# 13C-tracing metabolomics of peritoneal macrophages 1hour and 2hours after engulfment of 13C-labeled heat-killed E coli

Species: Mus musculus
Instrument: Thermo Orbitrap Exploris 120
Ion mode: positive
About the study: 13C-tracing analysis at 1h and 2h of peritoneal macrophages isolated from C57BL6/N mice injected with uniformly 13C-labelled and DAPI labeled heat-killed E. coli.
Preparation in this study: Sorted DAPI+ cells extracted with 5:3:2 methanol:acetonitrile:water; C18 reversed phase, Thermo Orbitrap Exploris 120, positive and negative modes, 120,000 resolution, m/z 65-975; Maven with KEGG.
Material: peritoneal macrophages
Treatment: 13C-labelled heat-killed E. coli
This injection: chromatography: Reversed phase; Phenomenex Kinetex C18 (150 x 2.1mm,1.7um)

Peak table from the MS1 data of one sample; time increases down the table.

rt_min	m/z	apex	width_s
2.93	189.114	9.6e4	5
2.93	181.108	8.7e4	6
2.93	129.122	8.1e4	2
2.93	156.077	8.1e4	11
2.93	216.124	7.2e4	10
2.93	127.106	7.1e4	5
2.93	128.082	6.8e4	9
2.93	135.079	6.6e4	8
2.93	119.082	6.3e4	4
2.93	149.095	5.6e4	3
2.93	100.059	5.5e4	9
2.93	117.066	5.5e4	9
2.93	672.526	1.1e5	2
2.93	397.383	9.7e4	7
2.93	226.180	9.0e4	2
2.93	228.196	6.6e4	2
2.94	785.589	3.7e5	32
2.94	744.555	3.0e5	24
2.94	776.560	2.8e5	19
2.94	854.570	1.5e5	11
2.94	84.286	8.8e4	25
2.94	633.455	5.9e4	2
2.94	501.376	5.4e4	4
2.94	628.500	1.4e5	2
2.94	343.131	9.7e4	4
2.96	589.429	7.0e4	2
2.96	584.474	2.0e5	2
2.97	112.520	2.1e5	5
2.97	142.098	1.5e5	3
2.97	110.071	1.1e6	4
2.97	111.092	9.4e5	4
2.97	112.087	8.6e5	4
2.97	101.071	8.3e5	4
2.97	153.113	8.3e5	4
2.97	122.071	4.8e5	4
2.97	99.092	4.4e5	3
2.97	138.103	4.2e5	3
2.97	136.087	3.5e5	4
2.97	140.118	2.9e5	4
2.97	95.061	2.2e5	3
